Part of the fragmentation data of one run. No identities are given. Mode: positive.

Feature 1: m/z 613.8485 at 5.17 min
peak_mz=120.0808 ab=11
peak_mz=169.1322 ab=18
peak_mz=197.1281 ab=38
peak_mz=201.1235 ab=13
peak_mz=217.1335 ab=15
peak_mz=245.1135 ab=100
peak_mz=296.1961 ab=21
peak_mz=342.1806 ab=19
peak_mz=455.2626 ab=14
peak_mz=583.3250 ab=29

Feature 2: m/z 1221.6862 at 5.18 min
peak_mz=296.1938 ab=12
peak_mz=455.2622 ab=11
peak_mz=583.3254 ab=21
peak_mz=827.4309 ab=66
peak_mz=828.4348 ab=27
peak_mz=849.5205 ab=9
peak_mz=977.5855 ab=22
peak_mz=978.5894 ab=11
peak_mz=1025.5603 ab=17
peak_mz=1221.6897 ab=100

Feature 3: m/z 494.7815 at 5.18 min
peak_mz=136.0747 ab=73
peak_mz=155.0817 ab=47
peak_mz=183.1487 ab=67
peak_mz=217.1339 ab=100
peak_mz=229.1546 ab=83
peak_mz=235.1439 ab=34
peak_mz=245.1292 ab=81
peak_mz=263.1371 ab=33
peak_mz=337.2265 ab=50
peak_mz=399.2043 ab=54

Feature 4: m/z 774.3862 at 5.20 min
peak_mz=172.1152 ab=10
peak_mz=226.1178 ab=5
peak_mz=229.1548 ab=4
peak_mz=245.1147 ab=9
peak_mz=319.1841 ab=11
peak_mz=331.1609 ab=15
peak_mz=347.1786 ab=17
peak_mz=428.2131 ab=100
peak_mz=429.2161 ab=21
peak_mz=774.3868 ab=9

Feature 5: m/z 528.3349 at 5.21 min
peak_mz=110.0703 ab=33
peak_mz=183.1500 ab=34
peak_mz=215.1389 ab=15
peak_mz=217.1350 ab=15
peak_mz=229.1562 ab=100
peak_mz=245.1205 ab=25
peak_mz=251.1457 ab=20
peak_mz=342.1837 ab=21
peak_mz=476.2933 ab=18
peak_mz=504.2935 ab=31

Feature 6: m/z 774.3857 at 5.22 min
peak_mz=172.1154 ab=12
peak_mz=226.1178 ab=5
peak_mz=245.1135 ab=8
peak_mz=319.1834 ab=9
peak_mz=323.1707 ab=6
peak_mz=331.1612 ab=18
peak_mz=347.1788 ab=15
peak_mz=428.2131 ab=100
peak_mz=429.2159 ab=23
peak_mz=774.3838 ab=8

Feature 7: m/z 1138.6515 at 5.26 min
peak_mz=455.2645 ab=19
peak_mz=583.3246 ab=35
peak_mz=781.4630 ab=29
peak_mz=782.4639 ab=19
peak_mz=827.4282 ab=40
peak_mz=828.4380 ab=18
peak_mz=894.5438 ab=16
peak_mz=940.5137 ab=52
peak_mz=941.5161 ab=36
peak_mz=1138.6549 ab=100

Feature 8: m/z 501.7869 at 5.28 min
peak_mz=136.0749 ab=52
peak_mz=155.0812 ab=35
peak_mz=185.1640 ab=58
peak_mz=213.1601 ab=28
peak_mz=217.1338 ab=50
peak_mz=229.1537 ab=100
peak_mz=245.1284 ab=48
peak_mz=261.1243 ab=19
peak_mz=286.1765 ab=39
peak_mz=383.2292 ab=36

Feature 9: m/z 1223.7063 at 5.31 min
peak_mz=455.2650 ab=12
peak_mz=583.3234 ab=35
peak_mz=584.3247 ab=13
peak_mz=752.4726 ab=17
peak_mz=880.5295 ab=59
peak_mz=881.5339 ab=30
peak_mz=926.4998 ab=89
peak_mz=927.5013 ab=43
peak_mz=928.5063 ab=14
peak_mz=1223.7046 ab=100

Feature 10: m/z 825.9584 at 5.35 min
peak_mz=197.1289 ab=20
peak_mz=227.1028 ab=44
peak_mz=230.1136 ab=34
peak_mz=296.1974 ab=24
peak_mz=331.1614 ab=19
peak_mz=344.1812 ab=100
peak_mz=345.1859 ab=22
peak_mz=583.3242 ab=49
peak_mz=707.4071 ab=22
peak_mz=725.4178 ab=42

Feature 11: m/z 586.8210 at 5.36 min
peak_mz=120.0804 ab=77
peak_mz=217.1351 ab=63
peak_mz=227.1035 ab=47
peak_mz=245.1257 ab=66
peak_mz=342.1826 ab=94
peak_mz=392.1845 ab=47
peak_mz=455.2650 ab=89
peak_mz=472.2928 ab=46
peak_mz=583.3229 ab=100
peak_mz=584.3252 ab=61

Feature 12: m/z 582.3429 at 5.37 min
peak_mz=127.0865 ab=11
peak_mz=147.0761 ab=28
peak_mz=155.0812 ab=12
peak_mz=183.1495 ab=30
peak_mz=211.1435 ab=26
peak_mz=217.1342 ab=11
peak_mz=227.1021 ab=13
peak_mz=244.1285 ab=100
peak_mz=245.1305 ab=18
peak_mz=310.2119 ab=23

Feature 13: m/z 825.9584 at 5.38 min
peak_mz=197.1283 ab=20
peak_mz=199.1080 ab=25
peak_mz=227.1026 ab=43
peak_mz=230.1140 ab=34
peak_mz=296.1966 ab=27
peak_mz=344.1806 ab=100
peak_mz=455.2655 ab=19
peak_mz=583.3245 ab=53
peak_mz=707.4081 ab=22
peak_mz=725.4184 ab=42

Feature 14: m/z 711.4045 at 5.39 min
peak_mz=199.1073 ab=35
peak_mz=227.1026 ab=54
peak_mz=229.1190 ab=17
peak_mz=298.1769 ab=23
peak_mz=344.1815 ab=100
peak_mz=345.1847 ab=20
peak_mz=397.2446 ab=33
peak_mz=455.2663 ab=18
peak_mz=496.3129 ab=30
peak_mz=583.3215 ab=29

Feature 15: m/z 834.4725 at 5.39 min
peak_mz=199.1073 ab=19
peak_mz=227.1033 ab=34
peak_mz=230.1129 ab=40
peak_mz=296.1960 ab=27
peak_mz=331.1612 ab=26
peak_mz=344.1809 ab=100
peak_mz=583.3216 ab=40
peak_mz=707.4082 ab=20
peak_mz=725.4162 ab=42
peak_mz=726.4199 ab=19

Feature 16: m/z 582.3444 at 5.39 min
peak_mz=147.0761 ab=41
peak_mz=155.0822 ab=14
peak_mz=183.1474 ab=32
peak_mz=211.1433 ab=39
peak_mz=229.1543 ab=24
peak_mz=244.1299 ab=100
peak_mz=245.1308 ab=28
peak_mz=310.2111 ab=15
peak_mz=360.1937 ab=12
peak_mz=399.2000 ab=13

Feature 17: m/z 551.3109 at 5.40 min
peak_mz=197.1278 ab=87
peak_mz=199.1082 ab=43
peak_mz=217.1332 ab=67
peak_mz=229.1558 ab=100
peak_mz=230.1121 ab=89
peak_mz=244.1280 ab=61
peak_mz=245.1249 ab=87
peak_mz=342.1782 ab=46
peak_mz=438.1592 ab=58
peak_mz=533.2361 ab=52

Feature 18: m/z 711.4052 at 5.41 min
peak_mz=199.1076 ab=43
peak_mz=227.1022 ab=58
peak_mz=229.1183 ab=25
peak_mz=298.1761 ab=26
peak_mz=344.1807 ab=100
peak_mz=345.1846 ab=19
peak_mz=397.2438 ab=35
peak_mz=455.2648 ab=19
peak_mz=496.3117 ab=35
peak_mz=583.3224 ab=36

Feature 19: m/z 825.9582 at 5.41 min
peak_mz=199.1067 ab=18
peak_mz=227.1028 ab=44
peak_mz=230.1137 ab=26
peak_mz=296.1958 ab=26
peak_mz=331.1604 ab=18
peak_mz=344.1808 ab=100
peak_mz=345.1842 ab=20
peak_mz=583.3231 ab=53
peak_mz=707.4080 ab=23
peak_mz=725.4170 ab=40

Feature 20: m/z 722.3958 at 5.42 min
peak_mz=197.1299 ab=19
peak_mz=199.1075 ab=55
peak_mz=227.1032 ab=52
peak_mz=229.1172 ab=23
peak_mz=298.1752 ab=51
peak_mz=344.1808 ab=100
peak_mz=345.1855 ab=19
peak_mz=397.2437 ab=52
peak_mz=496.3109 ab=42
peak_mz=583.3215 ab=31

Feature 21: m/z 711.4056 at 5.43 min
peak_mz=199.1075 ab=56
peak_mz=227.1022 ab=68
peak_mz=229.1190 ab=27
peak_mz=298.1763 ab=34
peak_mz=342.1813 ab=21
peak_mz=344.1815 ab=100
peak_mz=397.2456 ab=38
peak_mz=455.2660 ab=22
peak_mz=496.3137 ab=31
peak_mz=583.3227 ab=43

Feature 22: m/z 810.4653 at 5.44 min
peak_mz=195.1123 ab=4
peak_mz=197.1282 ab=3
peak_mz=200.1379 ab=7
peak_mz=263.1384 ab=38
peak_mz=264.1417 ab=6
peak_mz=308.1962 ab=4
peak_mz=360.1912 ab=100
peak_mz=361.1946 ab=22
peak_mz=620.3414 ab=3
peak_mz=638.3516 ab=6

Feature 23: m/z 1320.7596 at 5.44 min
peak_mz=296.1964 ab=12
peak_mz=455.2648 ab=7
peak_mz=583.3274 ab=18
peak_mz=849.5251 ab=9
peak_mz=926.5016 ab=49
peak_mz=927.5038 ab=29
peak_mz=928.5045 ab=8
peak_mz=977.5844 ab=19
peak_mz=978.5919 ab=10
peak_mz=1320.7592 ab=100

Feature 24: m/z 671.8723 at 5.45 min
peak_mz=169.1331 ab=53
peak_mz=197.1282 ab=73
peak_mz=199.1067 ab=42
peak_mz=227.1029 ab=61
peak_mz=229.1165 ab=27
peak_mz=296.1960 ab=86
peak_mz=342.1836 ab=35
peak_mz=344.1810 ab=100
peak_mz=395.2684 ab=25
peak_mz=583.3210 ab=33

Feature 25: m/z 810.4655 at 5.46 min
peak_mz=169.1332 ab=5
peak_mz=200.1391 ab=6
peak_mz=228.1341 ab=5
peak_mz=244.1283 ab=8
peak_mz=263.1394 ab=44
peak_mz=264.1419 ab=6
peak_mz=308.1956 ab=5
peak_mz=360.1921 ab=100
peak_mz=361.1949 ab=22
peak_mz=638.3494 ab=7

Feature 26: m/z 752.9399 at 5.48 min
peak_mz=183.1487 ab=10
peak_mz=211.1456 ab=8
peak_mz=215.1412 ab=11
peak_mz=227.1019 ab=8
peak_mz=229.1551 ab=24
peak_mz=263.1388 ab=68
peak_mz=286.1786 ab=7
peak_mz=360.1905 ab=100
peak_mz=361.1971 ab=30
peak_mz=383.2284 ab=9

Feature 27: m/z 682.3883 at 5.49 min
peak_mz=169.1335 ab=23
peak_mz=173.1296 ab=18
peak_mz=197.1287 ab=21
peak_mz=226.1185 ab=25
peak_mz=229.1528 ab=21
peak_mz=263.1390 ab=84
peak_mz=340.1594 ab=39
peak_mz=360.1914 ab=100
peak_mz=361.1983 ab=21
peak_mz=453.2462 ab=27

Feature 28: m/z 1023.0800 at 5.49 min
peak_mz=263.1390 ab=17
peak_mz=340.1633 ab=4
peak_mz=360.1918 ab=100
peak_mz=361.1946 ab=20
peak_mz=453.2456 ab=6
peak_mz=459.2624 ab=4
peak_mz=635.3555 ab=4
peak_mz=636.3465 ab=4
peak_mz=638.3475 ab=4
peak_mz=653.3611 ab=15

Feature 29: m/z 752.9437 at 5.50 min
peak_mz=183.1480 ab=15
peak_mz=211.1459 ab=13
peak_mz=229.1550 ab=38
peak_mz=263.1381 ab=46
peak_mz=264.1436 ab=11
peak_mz=360.1911 ab=100
peak_mz=361.1931 ab=18
peak_mz=383.2272 ab=14
peak_mz=622.0363 ab=7
peak_mz=751.4346 ab=8

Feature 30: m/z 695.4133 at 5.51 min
peak_mz=138.1277 ab=60
peak_mz=215.1394 ab=75
peak_mz=229.1526 ab=48
peak_mz=245.1195 ab=28
peak_mz=263.1377 ab=33
peak_mz=285.1961 ab=79
peak_mz=313.1928 ab=27
peak_mz=383.2312 ab=32
peak_mz=583.3240 ab=27
peak_mz=695.4164 ab=100

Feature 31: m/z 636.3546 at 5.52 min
peak_mz=120.0798 ab=54
peak_mz=166.0861 ab=37
peak_mz=171.1493 ab=29
peak_mz=199.1065 ab=36
peak_mz=217.1329 ab=30
peak_mz=227.1006 ab=59
peak_mz=342.1826 ab=34
peak_mz=455.2630 ab=42
peak_mz=583.3232 ab=100
peak_mz=584.3231 ab=40

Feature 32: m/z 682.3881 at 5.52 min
peak_mz=197.1285 ab=22
peak_mz=226.1178 ab=15
peak_mz=229.1551 ab=12
peak_mz=230.1123 ab=13
peak_mz=263.1376 ab=65
peak_mz=296.1952 ab=15
peak_mz=340.1613 ab=24
peak_mz=360.1913 ab=100
peak_mz=361.1941 ab=17
peak_mz=453.2464 ab=21

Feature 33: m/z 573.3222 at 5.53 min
peak_mz=110.0689 ab=19
peak_mz=136.0740 ab=16
peak_mz=171.0784 ab=31
peak_mz=215.1387 ab=43
peak_mz=219.0783 ab=24
peak_mz=229.1548 ab=100
peak_mz=230.1581 ab=22
peak_mz=348.1999 ab=18
peak_mz=392.2386 ab=20
peak_mz=461.2863 ab=27

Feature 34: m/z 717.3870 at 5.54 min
peak_mz=169.1335 ab=31
peak_mz=245.1133 ab=100
peak_mz=310.1401 ab=27
peak_mz=342.1810 ab=18
peak_mz=381.2100 ab=41
peak_mz=409.2088 ab=54
peak_mz=455.2649 ab=26
peak_mz=508.2768 ab=36
peak_mz=583.3234 ab=47
peak_mz=584.3252 ab=26

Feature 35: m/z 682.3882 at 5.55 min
peak_mz=169.1326 ab=14
peak_mz=197.1266 ab=15
peak_mz=226.1178 ab=13
peak_mz=229.1553 ab=16
peak_mz=263.1391 ab=67
peak_mz=296.1959 ab=18
peak_mz=340.1650 ab=22
peak_mz=360.1908 ab=100
peak_mz=361.1941 ab=19
peak_mz=453.2419 ab=20

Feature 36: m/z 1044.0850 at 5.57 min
peak_mz=245.1128 ab=100
peak_mz=246.1164 ab=12
peak_mz=342.1805 ab=6
peak_mz=355.1595 ab=7
peak_mz=455.2633 ab=8
peak_mz=583.3233 ab=33
peak_mz=584.3242 ab=11
peak_mz=827.4297 ab=41
peak_mz=828.4308 ab=18
peak_mz=1032.6097 ab=7

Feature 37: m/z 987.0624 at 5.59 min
peak_mz=245.1134 ab=100
peak_mz=246.1158 ab=14
peak_mz=342.1817 ab=11
peak_mz=355.1595 ab=8
peak_mz=373.1713 ab=8
peak_mz=455.2675 ab=10
peak_mz=583.3209 ab=32
peak_mz=584.3256 ab=12
peak_mz=827.4312 ab=31
peak_mz=828.4329 ab=12

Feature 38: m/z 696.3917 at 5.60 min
peak_mz=200.1391 ab=53
peak_mz=217.1325 ab=12
peak_mz=228.1335 ab=13
peak_mz=245.1132 ab=100
peak_mz=246.1169 ab=14
peak_mz=342.1807 ab=24
peak_mz=455.2642 ab=18
peak_mz=583.3235 ab=34
peak_mz=584.3272 ab=12
peak_mz=638.3492 ab=16

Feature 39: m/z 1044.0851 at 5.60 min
peak_mz=245.1130 ab=100
peak_mz=246.1163 ab=10
peak_mz=342.1817 ab=7
peak_mz=355.1607 ab=7
peak_mz=455.2646 ab=9
peak_mz=583.3229 ab=32
peak_mz=584.3264 ab=11
peak_mz=827.4294 ab=40
peak_mz=828.4320 ab=17
peak_mz=1032.6085 ab=8

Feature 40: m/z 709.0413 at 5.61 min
peak_mz=155.1171 ab=15
peak_mz=183.1132 ab=16
peak_mz=183.1485 ab=20
peak_mz=200.1401 ab=100
peak_mz=228.1323 ab=16
peak_mz=229.1558 ab=17
peak_mz=245.1152 ab=35
peak_mz=632.9954 ab=32
peak_mz=633.3318 ab=36
peak_mz=633.6667 ab=21

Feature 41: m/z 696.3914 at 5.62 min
peak_mz=200.1389 ab=49
peak_mz=217.1336 ab=11
peak_mz=228.1336 ab=11
peak_mz=245.1133 ab=100
peak_mz=246.1173 ab=12
peak_mz=342.1807 ab=25
peak_mz=455.2633 ab=23
peak_mz=583.3224 ab=35
peak_mz=584.3256 ab=13
peak_mz=638.3514 ab=16

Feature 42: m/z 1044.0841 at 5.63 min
peak_mz=245.1133 ab=100
peak_mz=246.1161 ab=10
peak_mz=355.1614 ab=7
peak_mz=373.1711 ab=7
peak_mz=455.2652 ab=9
peak_mz=583.3242 ab=33
peak_mz=584.3259 ab=11
peak_mz=827.4297 ab=44
peak_mz=828.4327 ab=20
peak_mz=1032.6095 ab=8

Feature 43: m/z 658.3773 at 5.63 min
peak_mz=183.1470 ab=22
peak_mz=211.1452 ab=17
peak_mz=217.1338 ab=23
peak_mz=245.1140 ab=100
peak_mz=308.1989 ab=15
peak_mz=342.1805 ab=22
peak_mz=455.2652 ab=28
peak_mz=583.3242 ab=41
peak_mz=584.3228 ab=14
peak_mz=638.3474 ab=15

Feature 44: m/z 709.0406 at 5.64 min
peak_mz=183.1476 ab=31
peak_mz=200.1387 ab=100
peak_mz=211.1431 ab=18
peak_mz=228.1322 ab=17
peak_mz=229.1547 ab=17
peak_mz=244.1288 ab=17
peak_mz=245.1138 ab=39
peak_mz=632.9979 ab=39
peak_mz=633.3298 ab=61
peak_mz=633.6668 ab=23

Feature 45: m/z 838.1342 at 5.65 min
peak_mz=245.1127 ab=100
peak_mz=246.1163 ab=13
peak_mz=340.1609 ab=14
peak_mz=342.1808 ab=13
peak_mz=453.2451 ab=14
peak_mz=455.2625 ab=14
peak_mz=583.3221 ab=32
peak_mz=653.3609 ab=16
peak_mz=821.4178 ab=16
peak_mz=827.4290 ab=15

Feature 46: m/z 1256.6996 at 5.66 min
peak_mz=245.1127 ab=87
peak_mz=583.3229 ab=51
peak_mz=584.3278 ab=19
peak_mz=635.3516 ab=14
peak_mz=653.3605 ab=42
peak_mz=654.3621 ab=15
peak_mz=827.4291 ab=100
peak_mz=828.4318 ab=44
peak_mz=829.4357 ab=12
peak_mz=1032.6029 ab=12

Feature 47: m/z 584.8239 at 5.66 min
peak_mz=140.1423 ab=16
peak_mz=183.1491 ab=20
peak_mz=213.0874 ab=21
peak_mz=230.1134 ab=100
peak_mz=231.1204 ab=23
peak_mz=245.1305 ab=16
peak_mz=252.1338 ab=17
peak_mz=303.2059 ab=73
peak_mz=331.2001 ab=39
peak_mz=337.2218 ab=18

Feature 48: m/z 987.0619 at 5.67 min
peak_mz=245.1130 ab=100
peak_mz=246.1147 ab=10
peak_mz=342.1818 ab=10
peak_mz=355.1596 ab=8
peak_mz=455.2622 ab=10
peak_mz=583.3242 ab=28
peak_mz=584.3265 ab=11
peak_mz=751.4310 ab=7
peak_mz=827.4290 ab=25
peak_mz=828.4346 ab=11

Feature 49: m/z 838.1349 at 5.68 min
peak_mz=245.1131 ab=100
peak_mz=246.1164 ab=14
peak_mz=340.1615 ab=15
peak_mz=453.2449 ab=16
peak_mz=583.3220 ab=31
peak_mz=584.3255 ab=13
peak_mz=638.3494 ab=12
peak_mz=653.3604 ab=18
peak_mz=821.4210 ab=18
peak_mz=827.4319 ab=15

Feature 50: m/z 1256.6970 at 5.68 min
peak_mz=245.1130 ab=84
peak_mz=455.2626 ab=14
peak_mz=583.3229 ab=53
peak_mz=584.3267 ab=18
peak_mz=653.3604 ab=44
peak_mz=654.3638 ab=22
peak_mz=827.4294 ab=100
peak_mz=828.4335 ab=47
peak_mz=829.4349 ab=15
peak_mz=1032.6058 ab=13

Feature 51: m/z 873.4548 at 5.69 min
peak_mz=172.1138 ab=5
peak_mz=226.1186 ab=5
peak_mz=319.1833 ab=9
peak_mz=323.1702 ab=5
peak_mz=347.1785 ab=13
peak_mz=430.2287 ab=8
peak_mz=527.2821 ab=100
peak_mz=528.2853 ab=25
peak_mz=529.2849 ab=4
peak_mz=873.4573 ab=16

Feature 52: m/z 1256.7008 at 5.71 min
peak_mz=245.1131 ab=91
peak_mz=373.1730 ab=13
peak_mz=455.2658 ab=14
peak_mz=583.3242 ab=61
peak_mz=584.3251 ab=19
peak_mz=653.3609 ab=48
peak_mz=654.3645 ab=14
peak_mz=827.4300 ab=100
peak_mz=828.4329 ab=50
peak_mz=1032.6093 ab=13

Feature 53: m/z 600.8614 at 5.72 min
peak_mz=127.0856 ab=14
peak_mz=155.0817 ab=21
peak_mz=211.1422 ab=9
peak_mz=223.1505 ab=9
peak_mz=229.1537 ab=100
peak_mz=230.1125 ab=9
peak_mz=251.1482 ab=12
peak_mz=302.1521 ab=11
peak_mz=392.2276 ab=12
peak_mz=461.2982 ab=11

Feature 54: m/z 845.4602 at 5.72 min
peak_mz=229.1574 ab=15
peak_mz=245.1135 ab=96
peak_mz=340.1602 ab=16
peak_mz=453.2433 ab=20
peak_mz=455.2632 ab=13
peak_mz=583.3212 ab=34
peak_mz=638.3500 ab=12
peak_mz=653.3651 ab=16
peak_mz=827.4241 ab=15
peak_mz=843.4033 ab=100

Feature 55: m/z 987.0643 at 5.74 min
peak_mz=245.1134 ab=100
peak_mz=246.1198 ab=11
peak_mz=342.1798 ab=9
peak_mz=344.1831 ab=7
peak_mz=455.2654 ab=10
peak_mz=583.3216 ab=32
peak_mz=584.3260 ab=15
peak_mz=827.4304 ab=23
peak_mz=828.4412 ab=8
peak_mz=984.4808 ab=9

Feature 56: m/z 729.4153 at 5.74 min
peak_mz=183.1124 ab=27
peak_mz=199.1065 ab=45
peak_mz=200.1392 ab=67
peak_mz=227.1030 ab=44
peak_mz=245.1194 ab=29
peak_mz=342.1805 ab=32
peak_mz=344.1808 ab=93
peak_mz=455.2655 ab=37
peak_mz=583.3216 ab=100
peak_mz=638.3566 ab=28

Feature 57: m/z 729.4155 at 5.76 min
peak_mz=199.1080 ab=38
peak_mz=200.1389 ab=97
peak_mz=227.1019 ab=65
peak_mz=229.1192 ab=29
peak_mz=342.1805 ab=35
peak_mz=344.1812 ab=100
peak_mz=455.2645 ab=39
peak_mz=583.3235 ab=87
peak_mz=584.3253 ab=36
peak_mz=638.3500 ab=31

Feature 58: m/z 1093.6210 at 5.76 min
peak_mz=227.1029 ab=19
peak_mz=344.1814 ab=100
peak_mz=345.1846 ab=18
peak_mz=472.2399 ab=10
peak_mz=583.3234 ab=25
peak_mz=865.4798 ab=7
peak_mz=926.4993 ab=50
peak_mz=927.5015 ab=28
peak_mz=928.5046 ab=8
peak_mz=1032.6108 ab=7

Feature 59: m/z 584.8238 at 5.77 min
peak_mz=140.1431 ab=16
peak_mz=183.1491 ab=19
peak_mz=204.1393 ab=24
peak_mz=213.0853 ab=22
peak_mz=217.1340 ab=26
peak_mz=230.1124 ab=100
peak_mz=245.1270 ab=20
peak_mz=303.2063 ab=80
peak_mz=331.2005 ab=61
peak_mz=337.2261 ab=32

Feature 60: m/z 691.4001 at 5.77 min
peak_mz=183.1492 ab=27
peak_mz=199.1071 ab=55
peak_mz=211.1437 ab=28
peak_mz=217.1349 ab=27
peak_mz=227.1024 ab=66
peak_mz=342.1814 ab=51
peak_mz=344.1798 ab=83
peak_mz=455.2658 ab=34
peak_mz=583.3248 ab=100
peak_mz=584.3251 ab=34

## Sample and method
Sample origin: Staphylococcus aureus
MS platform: impact
Sample: medium: CA-MHB; time: 3.5 h; strain: LAC; method: positive polarity, MS2
Study: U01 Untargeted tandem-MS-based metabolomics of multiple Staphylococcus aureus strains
